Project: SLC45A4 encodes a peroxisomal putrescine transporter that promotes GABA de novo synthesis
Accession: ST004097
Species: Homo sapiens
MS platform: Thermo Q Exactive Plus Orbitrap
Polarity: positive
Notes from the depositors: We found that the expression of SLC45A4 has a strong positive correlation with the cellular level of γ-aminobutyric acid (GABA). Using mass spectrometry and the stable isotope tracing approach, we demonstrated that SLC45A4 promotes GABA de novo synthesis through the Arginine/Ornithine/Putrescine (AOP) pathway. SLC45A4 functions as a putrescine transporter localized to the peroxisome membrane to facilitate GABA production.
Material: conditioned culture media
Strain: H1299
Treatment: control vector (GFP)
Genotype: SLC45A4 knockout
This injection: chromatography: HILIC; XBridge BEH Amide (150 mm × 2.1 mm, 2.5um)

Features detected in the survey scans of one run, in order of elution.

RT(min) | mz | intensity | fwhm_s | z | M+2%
1.44 | 279.920 | 7.7e4 | 13 | - | -
1.44 | 481.281 | 4.4e4 | 9 | - | -
1.45 | 216.028 | 1.4e5 | 20 | - | -
1.45 | 297.991 | 1.1e5 | 11 | - | -
1.45 | 154.005 | 1.1e5 | 19 | - | -
1.45 | 608.386 | 1.0e5 | 8 | - | -
1.45 | 339.018 | 8.9e4 | 12 | - | -
1.45 | 146.019 | 7.6e4 | 23 | - | -
1.45 | 202.056 | 6.7e4 | 12 | - | -
1.45 | 226.165 | 4.7e4 | 18 | - | -
1.45 | 338.968 | 4.7e4 | 10 | - | -
1.45 | 117.030 | 4.6e4 | 14 | - | -
1.45 | 332.991 | 4.3e4 | 8 | - | -
1.45 | 280.954 | 2.2e5 | 15 | - | -
1.45 | 262.982 | 2.0e5 | 16 | - | -
1.45 | 133.983 | 1.9e5 | 22 | - | -
1.45 | 106.087 | 1.3e5 | 23 | - | -
1.45 | 116.071 | 7.0e4 | 32 | - | -
1.45 | 127.123 | 6.9e4 | 23 | - | -
1.45 | 134.118 | 6.1e4 | 20 | - | -
1.45 | 218.108 | 5.5e4 | 18 | - | -
1.45 | 318.264 | 5.2e4 | 18 | - | -
1.45 | 433.284 | 4.9e4 | 12 | - | -
1.45 | 207.078 | 4.9e4 | 8 | - | -
1.45 | 215.978 | 4.7e4 | 7 | - | -
1.45 | 112.112 | 4.6e4 | 8 | - | -
1.45 | 379.994 | 4.2e4 | 5 | - | -
1.46 | 124.024 | 1.5e5 | 17 | - | -
1.46 | 146.165 | 1.3e5 | 14 | - | -
1.46 | 186.996 | 8.6e4 | 13 | - | -
1.46 | 100.087 | 8.5e4 | 23 | - | -
1.46 | 429.275 | 7.9e4 | 9 | - | -
1.46 | 241.973 | 6.7e4 | 17 | - | -
1.46 | 291.640 | 5.4e4 | 9 | - | -
1.46 | 73.029 | 5.0e4 | 33 | - | -
1.46 | 206.028 | 1.8e5 | 15 | - | -
1.46 | 476.307 | 1.8e5 | 16 | - | -
1.46 | 158.013 | 1.4e5 | 17 | - | -
1.46 | 210.019 | 1.2e5 | 22 | - | -
1.46 | 416.249 | 1.1e5 | 18 | - | -
1.46 | 98.975 | 9.6e4 | 17 | - | -
1.46 | 604.354 | 8.2e4 | 10 | - | -
1.46 | 158.996 | 7.0e4 | 14 | - | -
1.46 | 300.646 | 6.2e4 | 15 | - | -
1.46 | 196.004 | 6.0e4 | 24 | - | -
1.46 | 516.302 | 5.8e4 | 14 | - | -
1.46 | 569.334 | 5.2e4 | 10 | - | -
1.46 | 254.124 | 5.1e4 | 35 | - | -
1.46 | 209.139 | 4.7e4 | 10 | - | -
1.46 | 158.118 | 4.5e4 | 36 | - | -
1.46 | 93.022 | 4.3e4 | 17 | - | -
1.47 | 270.155 | 1.6e5 | 22 | - | -
1.47 | 260.044 | 1.6e5 | 12 | - | -
1.47 | 402.234 | 1.1e5 | 21 | - | -
1.47 | 270.040 | 7.5e4 | 17 | - | -
1.47 | 323.040 | 7.1e4 | 13 | - | -
1.47 | 560.328 | 6.9e4 | 14 | - | -
1.47 | 113.071 | 6.8e4 | 31 | - | -
1.47 | 186.043 | 6.5e4 | 11 | - | -
1.47 | 305.146 | 6.5e4 | 15 | - | -
1.47 | 253.175 | 6.3e4 | 14 | - | -
1.47 | 245.043 | 4.8e4 | 9 | - | -
1.47 | 121.040 | 4.5e4 | 14 | - | -
1.47 | 185.021 | 2.2e5 | 19 | - | -
1.47 | 183.062 | 2.2e5 | 15 | - | -
1.47 | 218.034 | 1.7e5 | 16 | - | -
1.47 | 520.334 | 1.3e5 | 16 | - | -
1.47 | 245.100 | 1.2e5 | 25 | - | -
1.47 | 229.013 | 8.8e4 | 15 | - | -
1.47 | 253.128 | 7.4e4 | 20 | - | -
1.47 | 289.126 | 6.8e4 | 14 | - | -
1.47 | 234.170 | 6.5e4 | 23 | - | -
1.47 | 183.025 | 6.4e4 | 20 | - | -
1.47 | 183.010 | 6.1e4 | 22 | - | -
1.47 | 356.990 | 4.7e4 | 7 | - | -
1.47 | 547.320 | 4.4e4 | 4 | - | -
1.48 | 432.281 | 2.3e5 | 17 | - | -
1.48 | 358.207 | 1.7e5 | 19 | - | -
1.48 | 219.110 | 1.5e5 | 21 | - | -
1.48 | 305.157 | 6.7e4 | 15 | - | -
1.48 | 172.058 | 6.0e4 | 82 | - | -
1.48 | 163.001 | 5.3e4 | 6 | - | -
1.48 | 161.165 | 5.2e4 | 19 | - | -
1.48 | 111.067 | 4.9e4 | 23 | - | -
1.48 | 76.076 | 4.7e4 | 18 | - | -
1.48 | 490.286 | 4.7e4 | 13 | - | -
1.48 | 291.972 | 4.5e4 | 13 | - | -
1.49 | 314.181 | 2.0e5 | 21 | - | -
1.49 | 261.131 | 1.5e5 | 17 | - | -
1.49 | 139.018 | 1.2e5 | 17 | - | -
1.49 | 157.170 | 1.1e5 | 21 | - | -
1.49 | 128.954 | 9.0e4 | 20 | - | -
1.49 | 319.137 | 7.8e4 | 15 | - | -
1.49 | 345.232 | 7.2e4 | 17 | - | -
1.49 | 446.260 | 6.9e4 | 16 | - | -
1.49 | 204.016 | 6.3e4 | 8 | - | -
1.49 | 96.056 | 5.0e4 | 25 | - | -
1.49 | 230.140 | 4.4e4 | 9 | - | -
1.49 | 188.128 | 4.3e4 | 21 | - | -
1.49 | 256.024 | 9.3e4 | 24 | - | -
1.49 | 247.004 | 9.1e4 | 16 | - | -
1.49 | 648.380 | 8.1e4 | 9 | - | -
1.49 | 203.934 | 8.0e4 | 27 | - | -
1.49 | 173.129 | 6.6e4 | 21 | - | -
1.49 | 138.055 | 4.8e4 | 28 | - | -
1.49 | 143.995 | 4.1e4 | 5 | - | -
1.50 | 564.360 | 1.1e5 | 11 | - | -
1.50 | 591.346 | 5.6e4 | 11 | - | -
1.50 | 252.171 | 5.2e4 | 20 | - | -
1.50 | 308.910 | 4.7e4 | 16 | - | -
1.50 | 224.128 | 8.6e4 | 18 | - | -
1.50 | 257.179 | 7.1e4 | 23 | - | -
1.50 | 193.108 | 4.7e4 | 29 | - | -
1.50 | 235.018 | 4.5e4 | 10 | - | -
1.51 | 301.205 | 8.1e4 | 18 | - | -
1.51 | 226.144 | 5.3e4 | 19 | - | -
1.51 | 613.360 | 5.2e4 | 13 | - | -
1.51 | 75.100 | 4.6e4 | 27 | - | -
1.51 | 163.100 | 4.5e4 | 18 | - | -
1.51 | 139.087 | 4.1e4 | 21 | - | -
1.51 | 389.258 | 7.1e4 | 17 | - | -
1.51 | 240.152 | 6.5e4 | 17 | - | -
1.51 | 146.081 | 4.4e4 | 12 | - | -
1.52 | 152.071 | 5.1e4 | 23 | - | -
1.54 | 201.073 | 9.1e4 | 35 | - | -
1.54 | 131.071 | 5.6e4 | 33 | - | -
1.54 | 472.276 | 5.5e4 | 16 | - | -
1.54 | 235.118 | 5.2e4 | 24 | - | -
1.54 | 312.165 | 5.0e4 | 36 | - | -
1.54 | 119.086 | 4.2e4 | 32 | - | -
1.55 | 197.122 | 4.7e4 | 23 | - | -
1.55 | 155.118 | 4.8e4 | 24 | - | -
1.55 | 126.066 | 4.1e4 | 20 | - | -
1.56 | 163.112 | 5.8e4 | 40 | - | -
1.56 | 115.062 | 6.3e4 | 43 | - | -
1.56 | 723.513 | 6.1e4 | 18 | - | -
1.56 | 107.071 | 4.6e4 | 32 | - | -
1.57 | 647.459 | 8.0e4 | 17 | - | -
1.59 | 547.320 | 4.1e4 | 4 | - | -
1.60 | 258.030 | 5.6e4 | 28 | - | -
1.60 | 140.046 | 4.3e4 | 12 | - | -
1.60 | 75.045 | 1.1e5 | 19 | - | -
1.62 | 241.061 | 4.5e4 | 8 | - | -
1.64 | 247.885 | 5.0e4 | 17 | - | -
1.65 | 612.960 | 6.6e4 | 9 | - | -
1.66 | 587.928 | 4.4e4 | 8 | - | -
1.66 | 648.462 | 4.2e4 | 9 | - | -
1.67 | 256.014 | 1.2e5 | 24 | - | -
1.67 | 685.849 | 5.9e4 | 13 | - | -
1.67 | 310.130 | 5.8e4 | 19 | - | -
1.67 | 583.933 | 4.9e4 | 5 | - | -
1.67 | 657.944 | 4.2e4 | 4 | - | -
1.68 | 610.931 | 7.2e4 | 3 | - | -
1.70 | 74.061 | 7.0e4 | 32 | - | -
1.76 | 573.912 | 2.0e5 | 2 | - | -
1.76 | 586.964 | 2.0e5 | 2 | - | -
1.76 | 512.896 | 1.7e5 | 2 | - | -
1.76 | 574.913 | 1.5e5 | 2 | - | -
1.76 | 617.887 | 1.4e5 | 2 | - | -
1.76 | 577.872 | 1.4e5 | 2 | - | -
1.76 | 591.887 | 1.3e5 | 2 | - | -
1.76 | 495.869 | 1.3e5 | 2 | - | -
1.76 | 556.886 | 1.2e5 | 2 | - | -
1.76 | 657.945 | 1.2e5 | 2 | - | -
1.76 | 586.932 | 1.2e5 | 2 | - | -
1.76 | 509.884 | 1.1e5 | 2 | - | -
1.76 | 668.823 | 1.0e5 | 2 | - | -
1.76 | 533.888 | 1.0e5 | 2 | - | -
1.76 | 591.939 | 1.0e5 | 2 | - | -
1.76 | 600.923 | 8.8e4 | 2 | - | -
1.76 | 596.916 | 8.6e4 | 2 | - | -
1.76 | 610.930 | 8.1e4 | 2 | - | -
1.76 | 583.896 | 8.0e4 | 2 | - | -
1.76 | 616.917 | 7.0e4 | 2 | - | -
1.76 | 583.932 | 6.3e4 | 2 | - | -
1.79 | 205.144 | 4.7e4 | 28 | - | -
1.80 | 232.023 | 9.9e4 | 17 | - | -
1.82 | 292.055 | 5.0e4 | 16 | - | -
1.82 | 337.105 | 2.2e5 | 90 | - | -
1.82 | 269.016 | 1.4e5 | 19 | - | -
1.82 | 399.178 | 5.8e4 | 25 | - | -
1.82 | 452.395 | 4.7e4 | 15 | - | -
1.83 | 163.983 | 4.7e4 | 16 | - | -
1.86 | 254.005 | 1.6e5 | 20 | - | -
1.86 | 230.989 | 1.0e5 | 18 | - | -
1.86 | 228.071 | 4.2e4 | 12 | - | -
1.86 | 259.154 | 1.9e5 | 23 | - | -
1.86 | 264.061 | 1.5e5 | 18 | - | -
1.86 | 243.083 | 8.3e4 | 19 | - | -
1.86 | 282.191 | 7.5e4 | 18 | - | -
1.86 | 199.073 | 7.2e4 | 13 | - | -
1.86 | 350.327 | 7.0e4 | 26 | - | -
1.86 | 210.041 | 6.1e4 | 15 | - | -
1.86 | 342.239 | 4.9e4 | 29 | - | -
1.86 | 183.102 | 4.8e4 | 31 | - | -
1.86 | 468.390 | 4.6e4 | 14 | - | -
1.86 | 336.311 | 4.6e4 | 16 | - | -
1.86 | 393.298 | 4.4e4 | 20 | - | -
1.86 | 213.160 | 4.1e4 | 12 | - | -
1.87 | 610.931 | 2.4e5 | 1 | - | -
